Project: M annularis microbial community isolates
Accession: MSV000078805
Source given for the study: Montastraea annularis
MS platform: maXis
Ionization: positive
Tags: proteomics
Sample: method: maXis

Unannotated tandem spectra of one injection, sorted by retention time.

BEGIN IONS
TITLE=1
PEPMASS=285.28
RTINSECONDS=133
123.12 45
222.42 47
224.89 67
225.90 62
233.89 53
242.90 62
244.94 77
260.91 100
262.96 44
269.92 45
END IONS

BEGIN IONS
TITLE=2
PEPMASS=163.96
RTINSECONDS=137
97.95 57
106.97 100
115.96 59
124.97 58
125.99 85
133.97 68
136.94 38
142.98 44
144.00 42
155.46 46
END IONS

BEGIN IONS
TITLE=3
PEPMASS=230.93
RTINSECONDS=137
143.03 55
182.97 59
183.94 56
191.94 66
195.63 56
200.95 100
210.09 58
212.92 59
226.46 72
230.92 63
END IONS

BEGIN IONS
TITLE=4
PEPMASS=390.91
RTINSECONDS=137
265.58 60
290.89 54
291.39 52
347.87 54
351.86 100
352.87 60
357.41 54
368.87 55
369.95 72
372.89 62
END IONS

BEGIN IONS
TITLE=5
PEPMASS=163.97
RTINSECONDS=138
116.97 49
124.97 60
125.98 45
126.00 38
133.98 100
134.96 39
142.99 39
144.00 40
154.96 48
156.96 38
END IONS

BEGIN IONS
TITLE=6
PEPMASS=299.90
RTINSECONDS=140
212.92 100
248.94 68
255.91 58
258.93 66
260.92 60
274.61 59
274.94 57
275.94 57
279.40 57
299.91 68
END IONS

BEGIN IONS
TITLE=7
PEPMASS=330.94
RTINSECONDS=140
239.24 39
269.92 100
282.00 40
295.97 46
296.88 43
298.91 41
299.39 43
305.91 44
317.95 46
322.10 44
END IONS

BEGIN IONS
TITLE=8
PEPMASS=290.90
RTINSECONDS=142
193.95 52
194.97 59
215.90 59
216.44 59
223.90 58
236.44 64
239.92 53
269.92 100
271.43 53
271.93 53
END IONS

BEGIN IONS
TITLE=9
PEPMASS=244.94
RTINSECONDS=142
154.91 44
167.44 50
184.05 48
189.13 47
194.95 46
200.64 55
221.06 44
221.92 80
227.95 49
230.93 100
END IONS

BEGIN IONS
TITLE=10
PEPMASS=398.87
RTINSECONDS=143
300.87 96
320.88 60
327.89 100
341.83 57
354.88 73
359.37 57
359.89 67
378.88 96
379.90 89
382.88 95
END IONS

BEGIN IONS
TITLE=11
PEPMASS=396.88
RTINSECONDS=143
270.41 50
290.90 50
302.87 43
308.86 45
318.87 44
330.37 42
346.86 62
353.52 44
354.88 100
377.90 49
END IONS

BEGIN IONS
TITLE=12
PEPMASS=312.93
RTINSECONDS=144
240.90 19
245.88 20
258.90 19
268.92 17
271.04 18
276.91 66
294.92 100
295.92 18
296.91 17
312.93 55
END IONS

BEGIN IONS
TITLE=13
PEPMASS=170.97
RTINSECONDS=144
105.03 33
115.97 42
116.92 45
125.47 39
133.99 46
134.94 88
142.99 42
152.95 100
154.97 43
154.99 33
END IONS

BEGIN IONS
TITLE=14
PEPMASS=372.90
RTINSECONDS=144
318.87 50
327.88 45
336.87 40
337.88 33
340.89 43
344.88 32
354.88 100
355.89 56
356.89 32
372.90 44
END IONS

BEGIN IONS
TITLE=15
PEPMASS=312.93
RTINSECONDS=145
120.79 17
229.09 20
230.89 25
258.90 19
269.92 18
273.88 23
276.91 62
294.92 100
295.92 33
296.91 19
END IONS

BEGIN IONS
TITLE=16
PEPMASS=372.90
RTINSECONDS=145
152.96 25
298.92 24
336.88 33
337.39 27
340.31 26
346.87 31
354.89 100
355.89 28
356.88 37
372.90 56
END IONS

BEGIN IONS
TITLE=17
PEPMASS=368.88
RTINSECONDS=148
244.87 57
266.86 64
270.43 57
299.60 65
303.55 65
306.91 100
317.37 58
318.88 58
336.88 88
348.87 57
END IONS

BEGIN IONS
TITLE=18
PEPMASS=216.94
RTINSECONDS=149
128.99 45
144.91 48
164.92 43
182.94 43
183.47 43
184.95 50
189.96 43
200.95 82
205.64 47
217.10 100
END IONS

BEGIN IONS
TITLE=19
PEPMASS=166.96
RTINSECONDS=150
121.77 45
125.98 100
126.98 35
134.56 45
134.98 34
142.98 61
143.16 38
144.00 31
146.97 37
156.96 35
END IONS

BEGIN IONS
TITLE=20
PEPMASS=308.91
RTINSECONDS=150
159.07 56
219.91 71
268.91 100
277.43 57
284.95 62
295.43 59
295.45 63
296.92 60
299.91 65
301.68 65
END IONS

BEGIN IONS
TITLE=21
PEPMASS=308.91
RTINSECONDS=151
118.74 55
250.45 58
255.92 60
260.92 57
265.92 55
269.92 100
281.89 73
286.93 93
288.43 58
306.24 56
END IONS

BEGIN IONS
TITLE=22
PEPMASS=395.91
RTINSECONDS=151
230.55 62
262.91 68
281.83 61
290.90 59
298.68 65
336.88 64
337.88 100
354.89 97
372.89 68
375.21 68
END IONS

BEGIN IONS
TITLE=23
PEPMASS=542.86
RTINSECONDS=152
231.10 42
390.84 39
428.85 45
429.86 43
447.87 42
464.88 100
473.63 48
482.89 69
486.09 41
498.49 99
END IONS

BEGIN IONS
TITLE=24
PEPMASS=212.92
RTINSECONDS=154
124.98 90
133.98 100
134.98 51
144.00 58
150.96 52
172.97 67
179.56 50
183.56 59
200.95 58
212.93 63
END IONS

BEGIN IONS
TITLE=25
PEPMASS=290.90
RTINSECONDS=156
195.90 45
220.93 44
228.18 52
234.96 100
244.61 51
252.43 44
256.41 52
259.58 83
261.96 44
268.16 44
END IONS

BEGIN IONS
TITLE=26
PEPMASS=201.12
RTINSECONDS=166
129.51 47
144.00 65
146.92 54
149.06 53
152.96 47
158.00 77
162.01 50
166.96 100
177.00 58
179.98 61
END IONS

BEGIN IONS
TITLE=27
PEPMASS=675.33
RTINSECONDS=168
183.15 56
212.15 41
219.08 49
247.11 100
258.15 34
401.25 32
429.23 43
457.24 42
458.25 32
675.32 97
END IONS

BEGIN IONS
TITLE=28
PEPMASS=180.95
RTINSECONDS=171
106.88 51
107.97 59
116.93 66
134.94 97
139.97 52
141.96 62
146.10 62
157.02 53
159.03 100
162.93 54
END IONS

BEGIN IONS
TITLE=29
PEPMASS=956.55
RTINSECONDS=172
159.12 65
229.12 76
244.08 58
254.18 66
300.17 61
502.24 60
691.71 59
742.20 69
872.91 59
956.55 100
END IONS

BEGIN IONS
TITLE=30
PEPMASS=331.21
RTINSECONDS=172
141.10 20
181.02 21
236.14 21
283.03 22
288.08 20
308.91 37
309.13 20
311.44 25
312.55 20
331.21 100
END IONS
